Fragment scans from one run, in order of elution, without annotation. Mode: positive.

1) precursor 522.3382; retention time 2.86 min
87.0426:3|89.0594:46|90.0628:3|
107.0707:1|131.0691:3|133.0854:50|
134.0884:3|175.0971:2|177.1115:21|
178.1142:2|221.1383:8|239.1482:1|
265.1649:3|271.1305:1|283.1756:2|
309.1899:3|327.2007:2|353.2167:2|
371.2313:2|397.2405:1|415.2526:2|
459.2799:3|503.3061:100|504.3092:21|
505.3085:5|506.3147:1|520.3323:91|
522.3345:5

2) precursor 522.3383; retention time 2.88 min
87.0440:2|89.0591:36|90.0628:2|
131.0684:3|133.0854:40|134.0898:2|
175.0963:2|177.1118:18|178.1180:1|
221.1376:7|239.1466:1|265.1656:3|
271.1293:2|283.1755:2|309.1887:3|
327.2031:2|353.2180:1|371.2281:1|
397.2453:1|415.2505:2|459.2792:3|
485.2922:1|503.3064:100|504.3095:20|
505.3115:5|520.3328:90|522.3402:4

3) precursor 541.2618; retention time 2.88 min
275.1136:1|363.1565:1|481.2577:5|
482.2577:2|539.1562:1|539.2667:100|
541.2606:62

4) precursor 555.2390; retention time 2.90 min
145.1032:4|183.0283:6|197.0791:6|
217.1161:4|248.9832:3|274.0695:4|
274.1089:7|275.1093:6|277.9980:6|
295.1301:9|345.1546:4|371.1260:4|
373.3278:3|380.0286:6|393.1963:4|
393.2330:5|394.9384:4|401.9770:7|
414.9533:3|420.2224:4|438.2234:5|
450.9278:5|451.0034:6|492.9633:4|
495.2417:8|497.2279:5|514.2445:4|
516.3446:6|524.5153:4|540.1621:7|
552.1882:5|552.2469:5|553.0272:4|
553.2454:88|553.2997:7|555.2354:100

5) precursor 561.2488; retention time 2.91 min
89.0597:9|124.0103:6|159.1085:6|
207.0534:5|221.1357:7|227.1333:7|
231.0105:9|235.0537:5|247.9597:7|
285.1243:7|295.0601:11|299.1033:11|
307.0124:6|315.9539:9|323.1038:7|
351.9912:5|363.1767:5|383.0941:5|
477.1838:6|483.1272:6|517.2755:8|
522.9467:8|524.2053:8|534.9160:6|
540.2681:5|543.3097:7|558.2431:5|
558.3184:11|558.6833:7|558.9644:13|
559.2683:6|559.3266:6|559.5239:10|
561.2504:100

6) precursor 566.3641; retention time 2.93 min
87.0427:3|89.0590:36|90.0627:2|
131.0703:1|133.0857:40|134.0900:2|
175.0970:2|177.1130:16|221.1369:3|
222.1403:1|265.1655:3|309.1936:2|
327.2104:2|353.2123:1|415.2529:1|
503.3011:1|547.2436:1|547.3324:64|
548.3353:16|549.3342:5|564.3584:100|
566.3610:7

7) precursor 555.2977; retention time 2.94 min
164.9272:3|176.0730:4|183.1019:3|
185.0788:5|197.0355:3|210.0187:4|
230.9682:6|233.0943:6|273.0847:4|
273.1147:3|285.1549:3|286.1168:5|
286.9309:4|287.1347:5|313.0973:4|
321.2557:4|355.1465:5|376.0023:4|
393.0967:5|393.2138:4|399.8961:7|
408.0680:5|425.1385:3|436.6694:3|
453.0505:5|495.1273:5|495.2351:6|
504.2411:6|508.5435:3|515.7369:5|
522.2354:3|526.1536:5|542.1612:7|
546.7509:3|553.2476:56|555.3022:100

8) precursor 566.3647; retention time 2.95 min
87.0438:3|89.0591:31|90.0626:1|
131.0684:2|133.0854:31|134.0897:2|
175.0954:1|177.1115:14|178.1150:2|
221.1391:4|265.1638:3|293.1414:1|
309.1902:2|327.2003:1|353.2165:2|
397.2451:1|459.2793:1|503.3077:2|
547.3328:68|548.3353:15|549.3420:3|
564.3591:100|566.3673:6

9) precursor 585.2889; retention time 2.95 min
225.0865:1|267.1091:1|267.9352:1|
283.1053:1|284.8858:1|295.1136:1|
321.1063:1|328.8872:1|332.8033:1|
349.1823:1|375.2053:1|378.7792:1|
391.6965:1|413.0377:1|419.1681:1|
420.2180:1|435.2250:1|481.2562:1|
510.5344:1|524.0319:1|526.1147:1|
540.2098:1|546.7566:1|553.1050:1|
557.9979:1|567.0475:1|572.3398:1|
573.6702:1|580.0605:1|580.2296:1|
580.4280:1|583.1850:2|583.2941:61|
583.5400:1|585.2878:100

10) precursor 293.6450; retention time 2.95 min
89.0593:18|112.0277:4|124.0813:5|
140.0481:4|145.0192:24|149.9380:4|
158.1586:4|161.0117:4|161.0663:17|
163.0296:25|166.0907:8|174.0737:7|
177.1168:7|181.0356:11|183.0758:20|
196.0827:21|205.0902:8|207.0527:39|
208.0555:5|218.0951:16|225.0645:13|
226.0947:5|227.1035:10|233.0705:44|
240.1096:9|249.1171:11|251.0779:56|
252.0798:7|262.1235:10|271.1300:100|
272.1323:4|275.0755:5|277.0959:37|
278.0045:5|278.0923:8|282.1021:6

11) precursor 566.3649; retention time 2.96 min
87.0430:3|89.0590:36|90.0628:2|
131.0697:2|133.0856:35|134.0898:1|
177.1120:14|221.1374:4|265.1634:3|
309.1934:2|327.2017:1|353.2189:1|
441.2707:1|459.2829:1|503.3087:2|
547.3328:66|548.3354:15|549.3330:3|
564.3586:100|566.3661:6

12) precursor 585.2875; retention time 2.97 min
525.2909:7|583.2094:2|583.2941:100|
585.2906:42

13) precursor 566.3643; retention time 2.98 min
87.0442:2|89.0595:35|90.0626:3|
131.0704:2|133.0856:37|175.0961:1|
177.1127:16|178.1180:1|219.1187:1|
221.1393:3|223.1487:1|265.1635:2|
283.1717:1|309.1868:2|327.2047:1|
353.2156:2|371.2304:2|397.2423:1|
503.3020:1|547.3314:71|548.3358:18|
549.3366:4|564.2793:1|564.3569:100|
566.3648:7

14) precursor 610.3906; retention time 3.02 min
87.0434:3|89.0591:28|90.0625:2|
131.0695:1|133.0853:33|134.0884:2|
175.0959:2|177.1117:10|178.1148:2|
221.1375:4|265.1624:1|309.1891:1|
547.3307:1|591.3577:47|592.3597:12|
593.3651:3|608.3846:100|610.3926:7

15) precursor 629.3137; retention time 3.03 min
130.0543:1|143.0029:1|163.1045:1|
189.0448:1|226.1206:1|283.2650:1|
285.0113:1|290.0191:1|293.0459:1|
298.1688:1|312.1243:1|315.1554:4|
315.6637:1|321.1167:1|323.0996:1|
362.1405:1|377.0589:1|397.2795:1|
399.1674:1|433.1554:1|465.0294:1|
480.9818:1|507.1537:1|527.0526:1|
539.2713:2|569.3014:1|578.0984:1|
583.2834:1|584.2900:1|586.2186:1|
604.4396:1|612.9566:1|617.6688:1|
622.1854:1|627.3200:44|629.3145:100

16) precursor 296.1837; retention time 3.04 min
80.0545:26|87.0439:4|89.0594:78|
90.0634:10|91.0673:2|102.0447:2|
102.0677:16|107.0685:7|107.0870:3|
109.0414:3|111.0734:3|124.0800:20|
130.8921:3|133.0851:100|134.0873:5|
135.0803:2|137.0096:3|146.0498:3|
146.0708:4|146.0928:7|148.8991:3|
155.0142:2|155.0975:8|160.9981:3|
164.1042:9|168.1047:7|177.1116:19|
178.1164:2|195.1213:2|199.1199:6|
221.1384:2|222.1431:2|237.0493:4|
252.1076:3|265.1599:3|266.1660:3

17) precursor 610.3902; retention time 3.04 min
87.0438:3|89.0591:29|90.0633:2|
131.0699:2|133.0853:29|134.0886:2|
175.0934:1|177.1116:10|221.1377:3|
265.1649:2|309.1937:1|327.2003:1|
397.2452:1|503.3080:1|547.3318:1|
591.3583:40|592.3617:12|593.3669:4|
608.3847:100|610.3894:6

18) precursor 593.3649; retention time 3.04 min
87.0427:6|89.0592:61|90.0614:2|
131.0694:7|133.0853:73|134.0882:7|
175.0962:6|177.1117:39|178.1137:4|
201.1204:1|219.1238:1|221.1392:12|
222.1405:2|265.1666:7|266.1695:1|
283.1740:3|309.1898:7|310.1954:1|
327.2002:3|353.2144:3|354.2187:1|
371.2266:1|397.2455:4|415.2525:2|
441.2713:3|459.2844:2|485.2890:3|
503.3079:3|547.3317:6|548.3344:1|
573.3486:1|591.3589:100|593.3615:7

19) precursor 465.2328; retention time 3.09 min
80.9713:12|95.0834:15|97.0703:9|
132.9643:11|133.0810:8|135.1111:8|
162.1108:11|192.0399:10|194.9057:12|
213.0707:9|220.0012:11|220.0227:7|
228.1291:11|240.0981:7|241.1054:11|
243.8530:17|265.0165:14|284.0451:8|
303.1826:11|308.9069:15|315.8143:9|
344.0856:11|347.1778:7|348.6542:15|
360.1491:11|360.2294:10|375.2063:19|
405.2053:10|425.0935:12|441.1829:15|
463.2514:80|463.3202:9|465.2300:100

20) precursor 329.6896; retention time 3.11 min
80.0547:6|87.0421:13|89.0589:100|
90.0619:8|109.0994:4|133.0851:68|
134.0884:5|144.0753:100|165.0786:5|
166.0902:84|167.0959:6|177.1102:63|
179.0770:5|188.1028:20|188.8731:4|
198.9465:5|210.1161:23|212.8521:4|
221.1384:16|232.1318:7|254.1392:11|
263.0813:5|271.1615:7|283.1732:6|
284.1747:7|288.1440:5|303.1382:6

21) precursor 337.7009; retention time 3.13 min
89.0579:50|131.0697:40|133.0841:60|
135.0987:23|144.0749:25|145.0238:27|
161.0650:16|163.0277:21|166.0900:33|
173.0791:21|174.0731:20|177.1089:41|
188.0999:31|189.0431:29|207.0554:22|
232.1282:27|233.0751:23|235.0020:16|
251.0882:30|254.1394:18|265.1667:16|
273.1199:15|277.0887:22|278.0989:18|
279.1659:19|284.1360:15|315.1591:22|
315.6622:16|316.1636:17|323.1778:15|
327.6689:17|329.1862:100

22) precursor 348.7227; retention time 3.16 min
80.0540:12|87.0415:4|89.0315:3|
89.0596:100|90.0618:7|102.0672:9|
107.0711:3|111.0720:4|116.8997:3|
122.0651:3|124.0808:4|133.0532:2|
133.0854:74|144.0775:16|147.0456:2|
155.0959:11|166.0891:19|168.1100:2|
177.0779:4|177.1132:31|181.0742:4|
185.7731:2|188.1046:9|194.8898:3|
199.1227:6|210.1167:12|221.1396:17|
237.1461:2|243.1507:4|283.1650:5|
340.2072:10|340.7090:3|347.1657:14

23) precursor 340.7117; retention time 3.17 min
75.0331:1|80.0541:19|87.0422:8|
89.0593:100|90.0636:7|91.0735:2|
102.0673:18|107.0690:2|111.0741:4|
118.0644:1|124.0808:22|133.0543:3|
133.0858:85|134.0869:1|135.1042:1|
142.0872:2|146.0925:7|151.0973:1|
155.0997:19|164.1036:4|168.1072:2|
175.0939:1|177.1117:42|178.1160:2|
186.1193:2|190.1188:2|199.1281:5|
221.1380:5|243.1548:2|283.1757:3|
287.1831:1|312.9933:1

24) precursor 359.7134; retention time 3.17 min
89.0591:100|90.0614:10|133.0840:66|
144.0773:57|145.0172:9|161.0626:9|
166.0905:19|174.0814:11|177.1089:18|
188.1055:42|189.0419:9|195.0533:6|
199.1299:7|205.0892:8|207.0576:14|
210.1157:35|217.1020:6|218.0945:7|
221.1388:14|231.0508:6|232.1272:25|
233.0713:9|249.1156:8|251.0792:16|
254.1412:29|277.0909:14|278.0992:7|
283.1747:12|284.1400:6|307.1772:8|
331.1514:5|337.1700:30|340.7139:5|
351.2009:28|351.7151:5

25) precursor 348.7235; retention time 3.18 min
80.0543:10|87.0450:7|89.0596:100|
102.0647:3|117.0820:4|122.0666:3|
132.0695:5|133.0845:81|134.0887:7|
135.0835:2|144.0769:17|146.0929:5|
151.0909:3|155.0151:4|155.0986:15|
161.0592:3|163.0912:2|166.0937:14|
171.9587:4|177.1119:37|178.1155:6|
188.1069:4|196.0968:3|199.1223:5|
200.1289:3|221.1375:12|232.1272:3|
239.1506:5|243.1510:3|283.1381:2|
283.1700:5|303.1344:3|318.2006:5|
327.2000:5|340.2111:14|340.7099:7

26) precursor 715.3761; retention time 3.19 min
149.0656:1|184.1174:1|207.0561:1|
228.0359:1|261.0407:1|311.1999:1|
319.0652:1|408.1850:1|419.1742:1|
419.2249:1|447.1073:1|448.9991:1|
452.2177:1|475.5787:1|508.2813:1|
529.1882:1|531.0752:1|545.6648:1|
563.0529:1|566.5071:1|568.1453:1|
574.1669:1|596.2050:1|596.8467:1|
626.6550:2|636.6160:1|649.8433:1|
657.3641:8|658.3758:3|659.3707:1|
692.1390:1|701.4105:1|712.2227:1|
712.4395:2|713.4400:2|715.3716:100

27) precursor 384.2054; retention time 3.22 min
89.0589:8|122.0621:1|133.0849:5|
144.0770:2|153.0853:1|163.0250:1|
166.0888:6|167.0961:1|172.1395:1|
177.1108:4|184.0820:1|188.1048:2|
210.1191:1|211.1263:1|254.1425:2|
263.1315:1|284.1800:1|313.2176:1|
323.1524:1|362.1877:1|373.2161:1|
373.7165:4|381.6952:7|382.2035:3|
382.7013:1|384.2057:100

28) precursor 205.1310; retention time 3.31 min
117.0671:7|148.0896:6|161.0980:4|
162.1037:5|175.0492:6|177.0220:5|
178.1183:27|181.9874:5|188.0652:4|
203.0407:4|205.1290:100

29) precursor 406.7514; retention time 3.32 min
80.0540:17|87.0452:9|89.0589:100|
91.0748:3|102.0673:16|103.0363:3|
103.0706:2|111.0719:4|115.0753:2|
117.0934:4|124.0785:12|131.0719:5|
132.9440:2|133.0856:84|146.0940:5|
151.0685:3|155.0987:28|164.1053:9|
165.1087:3|168.1066:9|175.0927:5|
177.1120:46|179.1368:3|193.1150:2|
199.1305:19|221.1369:12|222.1403:3|
231.0972:2|232.1301:4|243.1514:8|
316.1806:3|317.8571:4|353.2095:3|
356.1520:2|371.2300:2|405.2046:4

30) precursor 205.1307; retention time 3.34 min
147.1120:4|178.1180:40|181.0368:5|
182.9829:9|186.0154:5|196.1330:5|
205.1325:100

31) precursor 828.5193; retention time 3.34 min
89.0599:85|132.0786:11|133.0882:34|
168.0357:5|185.0178:5|204.8778:6|
213.1173:8|245.0760:5|273.0753:5|
285.9591:8|289.1674:5|321.0531:5|
352.0278:5|365.0502:5|370.9744:8|
440.9469:5|458.2101:11|471.1103:5|
477.1599:5|622.9677:5|629.1611:7|
643.1863:5|657.6569:6|705.0208:6|
742.2784:6|750.0042:6|751.3161:6|
782.4344:5|794.2769:5|801.6757:6|
811.1293:5|811.4976:29|812.4951:12|
825.4705:9|825.6910:6|828.5239:100

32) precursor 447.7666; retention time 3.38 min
89.0593:100|133.0853:46|144.0786:32|
166.0886:33|173.0789:7|175.0964:9|
177.1142:35|188.1045:37|197.0774:6|
199.1215:14|210.1179:10|221.1404:16|
232.1282:11|239.1446:6|240.9870:6|
243.1473:9|252.1704:6|254.1402:27|
276.1524:6|278.1228:6|402.2154:6|
418.2267:6|425.1775:6|428.2634:7|
428.7457:9|436.7777:9|439.2508:48|
439.7523:17|440.2642:13|441.2441:6

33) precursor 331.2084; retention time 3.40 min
149.0197:2|149.0983:5|172.0097:3|
178.9397:2|187.0851:4|213.1141:2|
213.1335:4|224.9388:3|229.0782:2|
229.1370:3|241.1584:4|259.1345:2|
271.0879:3|285.1764:2|285.8920:3|
300.0655:2|301.9249:3|323.9328:3|
329.1369:3|329.1924:17|331.2093:100

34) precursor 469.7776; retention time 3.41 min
89.0587:63|133.0857:100|134.0877:20|
144.0770:22|166.0905:49|177.1130:37|
188.1010:43|199.1286:7|204.0871:7|
207.0531:9|210.1169:39|219.1207:10|
221.1371:23|233.1350:14|241.1250:7|
243.1520:12|251.0802:9|276.1556:7|
277.0946:7|320.1822:17|429.2036:11|
450.2830:10|450.7744:12|452.2447:9|
458.7906:27|461.2640:64|461.3133:9|
461.7713:54|462.2693:8|469.7712:32

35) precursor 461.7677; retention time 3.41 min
89.0591:100|90.0625:4|102.0666:12|
107.0713:7|117.0876:7|124.0815:13|
131.0689:5|133.0847:92|134.0895:15|
144.0764:20|145.0800:5|146.0898:6|
166.0908:26|175.0925:6|177.1088:40|
178.1130:7|188.1035:32|199.1313:14|
210.1164:27|221.1369:36|232.1303:12|
239.1512:6|243.1500:10|252.1676:5|
254.1493:7|265.1603:9|276.1601:5|
283.1754:10|353.2205:6|450.2755:4|
450.7782:5

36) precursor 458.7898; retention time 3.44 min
80.0518:8|89.0585:100|102.0676:20|
103.0369:10|103.0722:7|115.0582:8|
119.0041:7|121.0888:10|131.0723:9|
133.0848:79|134.0851:11|144.0790:15|
146.0870:7|155.0976:35|162.0897:9|
164.1049:9|166.0900:36|177.1117:99|
199.1241:30|206.1156:11|210.1078:8|
212.1291:10|219.1251:12|221.1366:40|
241.1335:8|250.1387:10|265.1621:11|
283.1763:13|350.8875:7|413.6953:8|
420.1169:8|441.1874:7|456.2186:7|
457.1098:7|457.1664:7|457.2373:31

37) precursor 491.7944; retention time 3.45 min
80.0538:10|87.0423:16|89.0587:99|
102.0674:10|133.0857:100|135.0962:12|
144.0699:16|155.1016:8|165.1060:8|
166.0913:32|176.1432:8|177.1105:60|
188.1015:46|203.1480:9|217.1064:9|
221.1418:31|232.1308:25|251.0716:8|
254.1407:20|265.1612:9|276.1588:14|
472.2911:46|480.7995:11|481.3062:15|
483.2841:52|483.7812:35|484.2842:24|
490.2389:9

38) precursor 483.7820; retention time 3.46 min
87.0417:7|89.0589:100|91.0627:8|
102.0713:7|122.0650:11|131.0730:16|
133.0857:90|134.0875:11|144.0771:17|
145.0732:6|155.0986:9|163.0356:6|
164.1102:7|166.0889:40|168.1071:7|
175.0892:7|177.1133:46|178.1164:7|
188.1015:34|191.0942:6|195.1225:7|
199.1264:8|210.1160:17|221.1383:17|
222.1417:6|232.1312:14|243.1495:13|
265.1669:7|273.6949:6|276.1550:8|
283.1744:7|309.1887:9|472.7788:6|
473.2902:8|480.8028:7|481.2600:16

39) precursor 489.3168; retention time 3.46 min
89.0580:82|90.0629:12|133.0848:100|
134.0895:26|144.0788:29|145.0816:18|
166.0893:28|177.1119:60|188.1017:11|
199.1230:16|210.1167:65|221.1368:45|
232.1311:29|243.1540:12|252.1720:11|
254.1434:20|265.1756:12|266.1711:15|
276.1549:32|298.1704:13|353.2112:13|
375.2011:15|439.2567:16|446.1526:11|
458.2496:12|458.3447:12|461.2709:14|
472.2834:14|472.7984:45|480.7988:45|
483.2805:70|483.7690:18|483.8018:18|
486.2429:19|487.2647:72|487.7654:26

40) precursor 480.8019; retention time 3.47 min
80.0529:4|89.0589:100|107.0679:9|
111.0726:7|117.0932:10|124.0804:12|
133.0852:98|144.0764:8|149.0783:5|
155.1001:12|166.0887:29|173.0714:5|
175.0951:7|177.1131:42|188.1033:8|
197.1084:5|199.1273:10|210.1155:9|
221.1345:13|228.1274:5|230.0847:6|
232.1833:5|252.1761:6|254.1476:7|
256.1652:6|265.1704:13|283.1729:6|
298.1672:5|299.0325:7|328.1898:5|
450.7448:5|472.2955:5|472.7889:9|
479.2406:10

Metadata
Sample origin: Homo sapiens
Acquired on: maXis impact HD
Sample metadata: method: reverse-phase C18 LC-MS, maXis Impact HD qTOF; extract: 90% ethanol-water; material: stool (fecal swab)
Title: American Gut Phase 1 - Metabolomics
